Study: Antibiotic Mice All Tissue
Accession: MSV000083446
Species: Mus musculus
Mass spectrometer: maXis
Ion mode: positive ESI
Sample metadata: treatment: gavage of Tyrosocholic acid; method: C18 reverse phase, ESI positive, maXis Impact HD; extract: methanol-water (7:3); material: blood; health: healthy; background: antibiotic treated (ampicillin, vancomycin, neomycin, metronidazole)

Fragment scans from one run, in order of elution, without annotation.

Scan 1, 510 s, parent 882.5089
<peaks>
118.082 / 5,
125.002 / 7,
164.069 / 5,
184.074 / 100,
204.111 / 6,
283.013 / 7,
305.977 / 21,
313.277 / 5,
502.305 / 6,
603.526 / 11,
627.542 / 6,
697.507 / 6,
826.481 / 6
</peaks>

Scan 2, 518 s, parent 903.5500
<peaks>
184.045 / 9,
184.071 / 100,
221.065 / 5,
264.999 / 4,
265.979 / 8,
266.980 / 4,
268.004 / 5,
283.999 / 27,
324.999 / 6,
341.291 / 5,
506.357 / 9,
531.145 / 7,
603.520 / 8,
605.257 / 5,
607.288 / 5,
625.540 / 7,
627.528 / 10,
628.536 / 7,
643.558 / 6,
647.476 / 7,
650.352 / 5,
717.485 / 5
</peaks>

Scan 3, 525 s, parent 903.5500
<peaks>
104.107 / 5,
109.098 / 6,
142.117 / 5,
184.073 / 100,
185.074 / 13,
217.123 / 6,
263.224 / 5,
267.999 / 26,
269.994 / 7,
283.968 / 7,
283.998 / 33,
305.982 / 12,
322.011 / 12,
324.996 / 9,
342.311 / 6,
454.293 / 9,
602.516 / 6,
625.519 / 5,
628.543 / 11,
629.561 / 7,
722.378 / 6,
887.547 / 9
</peaks>

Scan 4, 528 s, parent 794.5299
<peaks>
86.096 / 4,
146.979 / 2,
184.073 / 100,
185.074 / 7,
611.464 / 36,
612.469 / 11,
613.477 / 9,
614.471 / 3,
649.516 / 3,
650.518 / 4,
735.395 / 5,
735.456 / 26,
736.460 / 13,
737.472 / 8,
794.532 / 13
</peaks>

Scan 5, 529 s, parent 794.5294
<peaks>
86.096 / 3,
146.981 / 5,
179.142 / 2,
184.073 / 100,
185.074 / 11,
186.080 / 4,
589.490 / 3,
611.463 / 66,
612.469 / 29,
613.475 / 15,
614.483 / 3,
649.511 / 4,
650.532 / 3,
651.519 / 2,
735.457 / 70,
736.458 / 30,
737.467 / 17,
738.468 / 5,
794.531 / 29
</peaks>

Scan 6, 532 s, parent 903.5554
<peaks>
124.121 / 7,
135.117 / 9,
181.083 / 7,
184.072 / 100,
185.031 / 6,
185.076 / 18,
186.077 / 7,
268.004 / 24,
269.004 / 12,
278.211 / 6,
281.993 / 9,
284.000 / 34,
285.002 / 13,
305.982 / 9,
322.001 / 9,
341.300 / 9,
520.135 / 7,
586.244 / 6,
603.540 / 20,
604.545 / 12,
628.542 / 8,
886.510 / 8
</peaks>

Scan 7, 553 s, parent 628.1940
<peaks>
167.054 / 19,
223.061 / 60,
225.042 / 34,
281.052 / 11,
285.011 / 33,
286.009 / 16,
287.009 / 14,
297.084 / 10,
299.063 / 51,
300.064 / 19,
301.058 / 14,
304.021 / 10,
341.018 / 13,
355.069 / 100,
356.068 / 30,
357.075 / 14,
359.029 / 13,
371.097 / 18,
372.098 / 19,
429.082 / 11,
430.084 / 8,
445.118 / 9
</peaks>

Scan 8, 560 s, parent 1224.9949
<peaks>
184.073 / 8,
423.236 / 3,
423.323 / 100,
424.325 / 36,
425.330 / 8,
441.337 / 20,
442.311 / 2,
442.343 / 4,
734.565 / 2,
823.648 / 9,
824.682 / 9,
825.671 / 2,
826.595 / 2
</peaks>

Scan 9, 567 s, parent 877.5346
<peaks>
104.086 / 5,
117.074 / 5,
184.035 / 5,
184.072 / 100,
232.039 / 5,
268.005 / 30,
269.007 / 12,
281.999 / 6,
283.969 / 6,
283.999 / 31,
285.004 / 7,
293.228 / 5,
322.006 / 10,
323.011 / 10,
324.959 / 6,
325.009 / 9,
504.250 / 6,
522.240 / 5,
577.523 / 11,
600.514 / 5,
808.584 / 5,
875.589 / 5
</peaks>

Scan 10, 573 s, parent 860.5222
<peaks>
107.083 / 7,
177.115 / 5,
184.074 / 100,
185.074 / 15,
207.995 / 5,
265.257 / 7,
266.263 / 5,
268.006 / 9,
268.841 / 5,
283.997 / 28,
287.001 / 5,
305.979 / 21,
323.020 / 8,
466.145 / 5,
527.242 / 6,
557.992 / 6,
577.514 / 6,
671.520 / 5,
674.521 / 5,
698.265 / 5,
840.554 / 6,
858.590 / 6
</peaks>

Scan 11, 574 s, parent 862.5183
<peaks>
133.081 / 5,
162.126 / 4,
184.073 / 100,
185.058 / 6,
185.076 / 10,
210.148 / 5,
283.938 / 7,
283.996 / 18,
284.995 / 12,
323.014 / 4,
342.302 / 7,
577.530 / 6,
579.510 / 4,
603.534 / 6,
827.411 / 5,
859.541 / 4
</peaks>

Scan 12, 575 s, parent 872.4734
<peaks>
159.116 / 5,
184.073 / 100,
185.081 / 14,
268.003 / 5,
325.008 / 14,
478.328 / 11,
598.210 / 5,
687.506 / 6
</peaks>

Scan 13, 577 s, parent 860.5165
<peaks>
125.096 / 6,
129.082 / 4,
178.114 / 4,
183.123 / 6,
184.071 / 100,
266.020 / 4,
268.012 / 6,
269.000 / 5,
282.023 / 4,
283.019 / 9,
284.000 / 28,
305.984 / 14,
306.987 / 7,
321.998 / 4,
322.027 / 7,
578.514 / 5,
600.510 / 4,
627.521 / 4,
677.473 / 5,
769.480 / 4,
842.579 / 4,
843.677 / 4
</peaks>

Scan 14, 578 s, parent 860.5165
<peaks>
106.033 / 5,
123.115 / 6,
184.072 / 100,
185.067 / 5,
207.997 / 5,
229.978 / 5,
265.995 / 5,
268.003 / 20,
269.001 / 7,
273.190 / 5,
277.215 / 5,
282.001 / 7,
283.997 / 18,
284.997 / 8,
305.976 / 24,
322.012 / 9,
341.303 / 11,
506.207 / 5,
570.267 / 5,
675.532 / 6
</peaks>

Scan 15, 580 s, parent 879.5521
<peaks>
184.073 / 51,
210.010 / 6,
268.002 / 37,
268.996 / 7,
282.000 / 10,
283.020 / 8,
283.996 / 100,
285.002 / 20,
305.975 / 11,
322.021 / 10,
323.017 / 6,
385.250 / 7,
504.150 / 6,
538.538 / 6,
551.513 / 10,
556.531 / 9,
577.521 / 16,
579.531 / 15,
586.257 / 7,
601.526 / 7,
603.551 / 10,
861.498 / 6
</peaks>

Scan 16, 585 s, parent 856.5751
<peaks>
79.038 / 5,
86.093 / 5,
121.099 / 4,
137.136 / 5,
184.010 / 6,
184.072 / 100,
185.081 / 8,
207.996 / 6,
268.005 / 12,
269.012 / 7,
283.996 / 15,
293.982 / 5,
305.977 / 23,
306.983 / 12,
307.975 / 8,
322.010 / 8,
340.100 / 6,
468.281 / 5,
673.538 / 7,
853.530 / 5,
854.553 / 5
</peaks>

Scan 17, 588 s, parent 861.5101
<peaks>
184.072 / 100,
238.090 / 5,
240.081 / 5,
253.973 / 8,
268.002 / 22,
281.977 / 11,
283.010 / 5,
284.002 / 49,
286.000 / 12,
305.979 / 16,
323.015 / 5,
361.281 / 7,
379.280 / 5,
478.322 / 6,
520.203 / 6,
577.513 / 6,
579.449 / 6,
579.544 / 10,
602.530 / 8,
625.497 / 7,
858.586 / 6
</peaks>

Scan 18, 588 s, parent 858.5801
<peaks>
93.072 / 11,
120.087 / 5,
135.119 / 7,
147.117 / 5,
167.106 / 5,
184.071 / 100,
220.050 / 5,
268.058 / 5,
269.005 / 8,
281.980 / 5,
283.997 / 35,
287.212 / 5,
305.982 / 37,
307.003 / 6,
322.012 / 11,
339.293 / 6,
359.089 / 6,
409.131 / 6,
552.481 / 6
</peaks>

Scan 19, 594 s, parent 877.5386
<peaks>
149.126 / 6,
184.073 / 37,
267.999 / 25,
269.003 / 13,
270.005 / 15,
281.978 / 11,
282.009 / 11,
283.940 / 6,
283.999 / 100,
284.997 / 9,
285.998 / 9,
322.013 / 28,
324.991 / 9,
560.255 / 6,
564.247 / 7,
575.471 / 6,
577.533 / 10,
579.517 / 7,
579.545 / 12,
591.249 / 7,
651.499 / 11,
816.472 / 6
</peaks>

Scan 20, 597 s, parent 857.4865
<peaks>
93.071 / 8,
107.078 / 6,
137.059 / 6,
175.139 / 6,
184.073 / 100,
208.003 / 7,
265.986 / 9,
267.988 / 9,
268.009 / 13,
283.995 / 28,
284.997 / 7,
303.979 / 6,
305.980 / 66,
306.980 / 17,
307.979 / 6,
322.010 / 8,
341.304 / 6,
370.371 / 8,
485.200 / 6,
578.526 / 13,
588.244 / 7,
857.481 / 11
</peaks>

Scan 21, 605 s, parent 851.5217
<peaks>
109.102 / 6,
184.071 / 28,
262.958 / 6,
268.004 / 33,
269.001 / 9,
281.948 / 8,
281.992 / 6,
282.107 / 6,
283.997 / 100,
284.996 / 22,
293.201 / 11,
293.986 / 6,
303.992 / 8,
311.251 / 6,
322.015 / 32,
489.222 / 6,
551.507 / 36,
552.497 / 11,
560.227 / 5,
578.246 / 9,
669.464 / 10,
763.363 / 6
</peaks>

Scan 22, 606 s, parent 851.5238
<peaks>
102.088 / 5,
121.093 / 5,
132.103 / 13,
184.074 / 21,
243.170 / 6,
268.005 / 55,
269.991 / 6,
284.000 / 100,
284.993 / 13,
322.009 / 15,
373.245 / 5,
383.349 / 6,
429.083 / 9,
461.121 / 5,
506.255 / 7,
551.507 / 21,
552.516 / 17,
576.500 / 5,
578.255 / 8,
592.241 / 5,
597.464 / 5,
835.480 / 8
</peaks>

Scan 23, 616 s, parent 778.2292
<peaks>
146.983 / 22,
165.165 / 9,
167.056 / 12,
184.072 / 100,
185.082 / 13,
185.126 / 7,
223.065 / 26,
239.233 / 8,
285.013 / 9,
299.064 / 13,
341.012 / 10,
355.069 / 30,
356.070 / 25,
357.081 / 14,
359.031 / 24,
360.022 / 11,
371.100 / 7,
373.098 / 13,
429.099 / 8,
446.115 / 8,
505.083 / 7,
776.265 / 7
</peaks>

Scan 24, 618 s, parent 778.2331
<peaks>
124.084 / 6,
128.088 / 6,
146.980 / 16,
167.053 / 7,
172.127 / 7,
184.072 / 100,
185.080 / 10,
203.142 / 8,
207.061 / 8,
223.064 / 6,
225.048 / 6,
297.080 / 6,
299.048 / 12,
355.070 / 27,
356.079 / 9,
359.032 / 12,
360.027 / 8,
371.098 / 11,
383.305 / 6,
415.038 / 7,
429.089 / 10,
445.123 / 7
</peaks>

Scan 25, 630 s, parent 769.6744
<peaks>
81.060 / 3,
121.098 / 4,
163.150 / 4,
184.033 / 5,
184.071 / 100,
197.012 / 5,
198.991 / 7,
213.006 / 5,
229.004 / 11,
229.994 / 3,
247.006 / 5,
247.240 / 4,
268.052 / 4,
298.101 / 4,
339.290 / 10,
367.283 / 4,
383.331 / 9,
384.345 / 5,
625.513 / 7,
626.500 / 4,
627.527 / 5,
769.667 / 7
</peaks>

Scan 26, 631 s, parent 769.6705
<peaks>
81.072 / 5,
178.999 / 6,
184.073 / 100,
186.076 / 6,
197.012 / 7,
198.995 / 6,
199.150 / 5,
203.183 / 5,
210.991 / 5,
232.996 / 5,
235.135 / 4,
264.269 / 5,
267.091 / 6,
281.107 / 6,
330.282 / 7,
339.303 / 8,
367.339 / 5,
383.347 / 6,
384.322 / 8,
626.526 / 5,
627.541 / 7,
769.668 / 10
</peaks>

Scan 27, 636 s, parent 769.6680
<peaks>
136.066 / 6,
150.137 / 7,
184.073 / 100,
185.071 / 8,
198.995 / 8,
209.157 / 6,
210.987 / 7,
213.005 / 11,
229.010 / 11,
250.232 / 7,
251.253 / 6,
297.089 / 8,
301.090 / 9,
331.284 / 7,
339.271 / 6,
339.291 / 6,
367.322 / 7,
449.292 / 6,
625.546 / 5,
626.513 / 11,
627.574 / 8
</peaks>

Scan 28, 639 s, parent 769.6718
<peaks>
104.105 / 10,
105.071 / 5,
162.951 / 7,
164.011 / 5,
184.071 / 100,
185.075 / 9,
204.159 / 5,
229.002 / 7,
229.999 / 8,
232.990 / 8,
243.787 / 5,
247.010 / 9,
265.246 / 5,
281.104 / 6,
283.099 / 10,
284.100 / 5,
341.303 / 8,
367.327 / 6,
369.340 / 10,
626.515 / 7
</peaks>

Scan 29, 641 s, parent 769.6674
<peaks>
109.064 / 5,
137.131 / 5,
165.167 / 5,
184.073 / 100,
213.016 / 9,
217.009 / 5,
228.128 / 5,
228.998 / 16,
231.008 / 6,
244.209 / 6,
248.173 / 6,
263.100 / 5,
267.095 / 6,
281.111 / 5,
368.344 / 7,
369.359 / 10,
625.531 / 14,
626.507 / 8,
672.494 / 5,
752.639 / 5,
769.659 / 18
</peaks>

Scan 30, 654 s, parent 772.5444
<peaks>
117.092 / 6,
124.999 / 7,
184.035 / 5,
184.073 / 100,
185.082 / 10,
186.068 / 5,
194.999 / 5,
213.008 / 6,
228.999 / 10,
313.266 / 4,
369.355 / 9,
770.681 / 12
</peaks>

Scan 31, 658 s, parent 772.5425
<peaks>
104.111 / 5,
109.097 / 6,
161.128 / 12,
184.073 / 100,
185.075 / 13,
197.015 / 5,
198.989 / 8,
213.008 / 11,
214.986 / 11,
219.209 / 6,
231.019 / 5,
233.000 / 6,
247.013 / 8,
247.208 / 5,
257.230 / 5,
274.186 / 6,
290.293 / 6,
300.068 / 5,
343.164 / 5,
351.261 / 6,
369.363 / 10
</peaks>

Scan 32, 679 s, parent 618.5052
<peaks>
97.103 / 22,
147.118 / 31,
168.001 / 25,
175.150 / 28,
176.157 / 29,
208.944 / 24,
231.196 / 22,
233.207 / 23,
269.943 / 22,
349.963 / 37,
369.341 / 22,
370.369 / 21,
393.972 / 28,
475.991 / 22,
477.997 / 50,
496.002 / 22,
540.002 / 100,
558.022 / 78
</peaks>

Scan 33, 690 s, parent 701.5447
<peaks>
86.096 / 6,
109.103 / 6,
137.140 / 5,
184.074 / 100,
214.989 / 5,
223.064 / 6,
229.000 / 6,
284.998 / 6,
317.207 / 7,
331.186 / 8,
333.197 / 10,
335.228 / 6,
429.077 / 6,
699.515 / 6
</peaks>

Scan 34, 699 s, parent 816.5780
<peaks>
165.049 / 5,
184.041 / 10,
184.072 / 100,
185.077 / 13,
186.070 / 8,
265.094 / 6,
492.375 / 5,
575.313 / 6,
753.475 / 5,
756.553 / 11,
814.806 / 6
</peaks>

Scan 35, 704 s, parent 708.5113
<peaks>
183.142 / 3,
184.075 / 3,
383.141 / 3,
385.341 / 3,
439.206 / 18,
440.200 / 6,
495.217 / 9,
495.268 / 96,
496.270 / 23,
497.276 / 6,
551.329 / 100,
552.335 / 34,
553.336 / 10,
607.327 / 10,
607.393 / 77,
608.393 / 39,
609.346 / 4,
609.424 / 5,
663.453 / 50,
664.457 / 26,
665.461 / 8,
704.559 / 4
</peaks>

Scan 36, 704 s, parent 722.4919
<peaks>
351.213 / 10,
353.223 / 9,
439.194 / 6,
439.234 / 5,
495.265 / 93,
496.270 / 18,
497.279 / 5,
551.331 / 100,
552.278 / 7,
552.335 / 29,
553.333 / 14,
607.394 / 74,
608.386 / 25,
631.489 / 5,
663.454 / 52,
664.457 / 18,
665.448 / 10,
666.448 / 5,
685.358 / 5,
685.439 / 49,
686.445 / 5,
719.562 / 10
</peaks>

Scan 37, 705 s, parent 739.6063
<peaks>
109.100 / 7,
184.073 / 26,
185.079 / 14,
207.100 / 7,
217.198 / 6,
299.063 / 7,
340.903 / 6,
367.209 / 5,
383.326 / 100,
384.334 / 22,
385.336 / 14,
685.425 / 19
</peaks>

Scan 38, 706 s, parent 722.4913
<peaks>
353.225 / 3,
439.203 / 8,
495.172 / 2,
495.265 / 55,
496.266 / 12,
497.278 / 4,
551.241 / 2,
551.327 / 100,
552.329 / 27,
553.330 / 7,
607.389 / 70,
608.394 / 32,
609.400 / 4,
610.395 / 4,
663.451 / 45,
664.327 / 2,
664.455 / 15,
665.459 / 6,
685.431 / 40,
686.439 / 3
</peaks>

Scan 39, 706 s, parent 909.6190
<peaks>
124.087 / 79,
206.144 / 10,
247.163 / 100,
248.169 / 16,
289.976 / 5,
305.953 / 5,
305.979 / 8,
329.061 / 5,
383.324 / 10,
495.374 / 5,
685.434 / 6,
686.422 / 5,
877.542 / 6
</peaks>

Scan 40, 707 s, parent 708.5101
<peaks>
439.202 / 8,
440.209 / 3,
495.265 / 67,
496.267 / 26,
497.273 / 4,
551.328 / 100,
552.329 / 35,
553.333 / 5,
607.389 / 95,
608.311 / 3,
608.394 / 41,
609.391 / 6,
663.451 / 65,
664.455 / 26,
665.455 / 7,
708.510 / 2
</peaks>

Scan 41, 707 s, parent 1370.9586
<peaks>
663.453 / 22,
664.459 / 14,
667.456 / 3,
708.340 / 3,
708.508 / 100,
709.506 / 49,
709.695 / 3,
710.518 / 10,
930.426 / 3
</peaks>

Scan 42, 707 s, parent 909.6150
<peaks>
124.049 / 5,
124.088 / 41,
244.110 / 5,
245.089 / 5,
246.240 / 7,
247.166 / 100,
248.163 / 14,
283.993 / 5,
289.987 / 6,
685.438 / 13,
686.427 / 6
</peaks>

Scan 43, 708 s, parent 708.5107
<peaks>
439.201 / 11,
495.266 / 74,
496.270 / 18,
551.327 / 100,
552.331 / 38,
553.332 / 6,
607.389 / 90,
608.394 / 34,
609.397 / 9,
663.454 / 55,
664.455 / 26,
665.461 / 8
</peaks>

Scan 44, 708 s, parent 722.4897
<peaks>
439.200 / 10,
440.204 / 3,
495.265 / 70,
496.266 / 21,
497.278 / 5,
551.326 / 100,
552.330 / 31,
553.335 / 7,
607.260 / 2,
607.390 / 92,
608.394 / 39,
609.396 / 8,
663.452 / 56,
664.452 / 28,
665.461 / 6,
685.434 / 48,
686.443 / 3
</peaks>

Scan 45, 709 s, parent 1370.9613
<peaks>
663.450 / 26,
664.453 / 13,
665.465 / 3,
708.367 / 3,
708.507 / 100,
709.383 / 4,
709.512 / 57,
710.499 / 8,
710.533 / 9,
712.534 / 3
</peaks>

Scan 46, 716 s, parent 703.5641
<peaks>
110.102 / 6,
184.072 / 100,
185.108 / 5,
187.116 / 6,
317.215 / 7,
319.223 / 6,
333.198 / 10,
335.222 / 85,
336.224 / 20,
337.231 / 8,
701.527 / 8,
703.563 / 50
</peaks>

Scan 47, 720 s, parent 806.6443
<peaks>
142.944 / 6,
146.980 / 61,
184.072 / 100,
185.082 / 6,
451.284 / 6,
593.571 / 6,
603.541 / 6,
625.521 / 9,
628.308 / 5,
749.515 / 9,
750.516 / 6,
806.638 / 30
</peaks>

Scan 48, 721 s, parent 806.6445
<peaks>
114.104 / 6,
146.981 / 28,
184.074 / 100,
264.268 / 5,
478.316 / 6,
605.575 / 5,
625.509 / 9,
627.413 / 5,
627.544 / 5,
749.511 / 10,
750.523 / 8,
751.513 / 5,
806.648 / 22
</peaks>

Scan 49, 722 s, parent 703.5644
<peaks>
147.116 / 4,
184.070 / 37,
332.185 / 6,
334.794 / 4,
335.123 / 4,
335.216 / 100,
336.178 / 4,
336.220 / 23,
701.519 / 4,
703.561 / 46
</peaks>

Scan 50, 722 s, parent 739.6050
<peaks>
125.136 / 5,
134.104 / 5,
137.132 / 5,
184.075 / 29,
185.078 / 12,
186.080 / 5,
273.250 / 5,
293.201 / 6,
367.185 / 5,
368.329 / 6,
369.347 / 11,
383.328 / 100,
384.335 / 24,
437.328 / 5
</peaks>

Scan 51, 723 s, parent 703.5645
<peaks>
97.067 / 5,
143.091 / 5,
184.072 / 41,
185.062 / 7,
186.076 / 5,
193.192 / 5,
195.096 / 6,
273.250 / 5,
276.129 / 6,
331.187 / 10,
335.219 / 100,
336.226 / 13,
355.075 / 7,
356.072 / 7,
369.349 / 9,
370.360 / 6,
371.368 / 6,
560.494 / 10,
701.528 / 5,
703.558 / 82
</peaks>

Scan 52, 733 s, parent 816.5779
<peaks>
146.981 / 12,
176.134 / 5,
184.072 / 100,
185.069 / 8,
211.101 / 5,
219.207 / 6,
264.271 / 4,
632.637 / 5,
697.467 / 6,
703.583 / 5,
756.548 / 10,
757.537 / 8,
759.549 / 10,
813.631 / 9,
814.643 / 4,
816.571 / 5
</peaks>

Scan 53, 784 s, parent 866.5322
<peaks>
146.980 / 21,
184.073 / 21,
187.996 / 8,
333.202 / 32,
334.202 / 7,
625.506 / 8,
625.532 / 13,
626.512 / 12,
701.550 / 100,
702.557 / 17,
729.551 / 7,
749.519 / 14,
750.530 / 11,
751.515 / 9,
756.545 / 8,
782.565 / 14,
783.556 / 7,
808.583 / 28,
809.592 / 15,
810.587 / 23,
811.601 / 10,
866.541 / 11
</peaks>

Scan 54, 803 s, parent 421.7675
<peaks>
86.096 / 8,
124.997 / 18,
163.019 / 26,
165.027 / 12,
166.064 / 8,
171.033 / 16,
174.994 / 12,
181.024 / 15,
184.073 / 100,
185.009 / 14,
189.006 / 19,
190.996 / 10,
203.021 / 14,
205.014 / 15,
207.068 / 8,
329.972 / 8,
331.128 / 11,
335.169 / 25,
337.172 / 11,
339.162 / 13,
351.180 / 8,
355.194 / 10
</peaks>
